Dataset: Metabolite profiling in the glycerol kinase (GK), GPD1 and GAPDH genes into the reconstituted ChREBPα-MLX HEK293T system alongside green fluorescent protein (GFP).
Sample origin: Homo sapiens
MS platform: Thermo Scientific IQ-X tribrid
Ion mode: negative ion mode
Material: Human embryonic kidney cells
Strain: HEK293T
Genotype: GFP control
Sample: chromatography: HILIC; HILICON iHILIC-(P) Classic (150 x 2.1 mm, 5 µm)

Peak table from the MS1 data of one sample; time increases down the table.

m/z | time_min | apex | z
380.015 | 9.77 | 1.4e4 | -
373.056 | 9.77 | 1.4e4 | -
243.062 | 9.80 | 4.0e4 | 1
96.977 | 9.80 | 2.0e4 | -
90.028 | 9.82 | 1.2e5 | -
299.028 | 9.82 | 1.4e4 | -
132.030 | 9.85 | 3.0e4 | -
113.036 | 9.85 | 2.0e4 | -
106.944 | 9.85 | 1.5e4 | -
172.998 | 9.85 | 1.4e4 | -
130.033 | 9.85 | 1.3e4 | -
306.067 | 9.87 | 7.4e4 | 2
173.016 | 9.87 | 4.3e4 | -
353.004 | 9.87 | 1.6e4 | -
123.025 | 9.87 | 1.6e4 | -
611.202 | 9.87 | 1.5e4 | -
272.089 | 9.87 | 1.4e4 | -
166.975 | 9.90 | 1.0e5 | 1
649.100 | 9.90 | 8.4e4 | 1
633.125 | 9.90 | 4.2e4 | 1
325.071 | 9.90 | 1.2e4 | -
371.538 | 9.95 | 1.4e5 | 2
744.083 | 9.98 | 1.4e5 | 1
191.032 | 9.98 | 7.2e4 | -
191.003 | 9.98 | 5.9e4 | -
191.038 | 9.98 | 4.0e4 | -
111.020 | 9.98 | 2.8e4 | -
111.015 | 9.98 | 2.6e4 | -
191.045 | 9.98 | 2.0e4 | -
116.900 | 9.98 | 1.5e4 | -
111.002 | 9.98 | 1.4e4 | -
76.970 | 10.00 | 1.6e5 | -
112.986 | 10.00 | 1.3e5 | 1
230.999 | 10.00 | 1.2e5 | 1
116.960 | 10.00 | 1.0e5 | -
101.024 | 10.00 | 9.3e4 | -
217.016 | 10.00 | 8.9e4 | 1
405.016 | 10.00 | 7.1e4 | 1
293.997 | 10.00 | 7.0e4 | -
228.975 | 10.00 | 5.9e4 | -
168.999 | 10.00 | 5.9e4 | 1
74.994 | 10.00 | 4.7e4 | 1
465.982 | 10.00 | 4.1e4 | 1
126.989 | 10.00 | 4.1e4 | 1
114.996 | 10.00 | 3.6e4 | -
216.020 | 10.00 | 3.3e4 | -
372.970 | 10.00 | 3.3e4 | 1
95.006 | 10.00 | 2.8e4 | -
154.998 | 10.00 | 2.7e4 | -
597.042 | 10.00 | 2.1e4 | -
421.002 | 10.00 | 2.0e4 | -
243.472 | 10.00 | 1.8e4 | -
391.032 | 10.00 | 1.8e4 | -
130.999 | 10.00 | 1.7e4 | -
255.995 | 10.00 | 1.6e4 | -
191.720 | 10.00 | 1.6e4 | -
190.323 | 10.00 | 1.6e4 | -
273.010 | 10.00 | 1.5e4 | -
167.991 | 10.00 | 1.4e4 | -
268.955 | 10.00 | 1.4e4 | -
406.991 | 10.00 | 1.2e4 | -
336.016 | 10.00 | 1.2e4 | -
191.011 | 10.03 | 9.8e4 | 1
275.017 | 10.05 | 1.2e5 | 1
773.196 | 10.05 | 1.3e4 | -
535.084 | 10.08 | 1.1e5 | 2
273.002 | 10.08 | 2.8e4 | -
696.957 | 10.08 | 1.6e4 | 1
490.179 | 10.08 | 1.4e4 | -
356.387 | 10.10 | 1.9e4 | 3
290.967 | 10.13 | 6.1e4 | -
370.020 | 10.13 | 1.6e4 | -
493.946 | 10.16 | 1.8e5 | 2
402.995 | 10.16 | 1.7e5 | 1
111.020 | 10.16 | 1.1e5 | 1
273.465 | 10.16 | 1.0e5 | 2
252.961 | 10.16 | 8.7e4 | -
301.531 | 10.16 | 4.8e4 | -
547.936 | 10.16 | 4.4e4 | 1
564.951 | 10.16 | 4.3e4 | 1
392.903 | 10.16 | 3.9e4 | 1
90.971 | 10.16 | 3.1e4 | -
505.431 | 10.16 | 2.7e4 | 1
473.473 | 10.16 | 2.0e4 | 1
512.923 | 10.16 | 1.9e4 | 2
735.929 | 10.16 | 1.9e4 | -
240.977 | 10.16 | 1.9e4 | -
602.907 | 10.16 | 1.7e4 | 1
746.915 | 10.16 | 1.4e4 | 2
269.950 | 10.16 | 1.3e4 | -
281.972 | 10.16 | 1.3e4 | 2
520.915 | 10.18 | 5.0e4 | 1
542.886 | 10.18 | 2.4e4 | 1
554.500 | 10.18 | 1.9e4 | 2
175.025 | 10.21 | 3.8e4 | -
536.880 | 10.21 | 2.6e4 | -
267.936 | 10.21 | 1.8e4 | -
262.057 | 10.21 | 1.5e4 | -
308.978 | 10.21 | 1.2e4 | -
101.024 | 10.23 | 8.2e4 | -
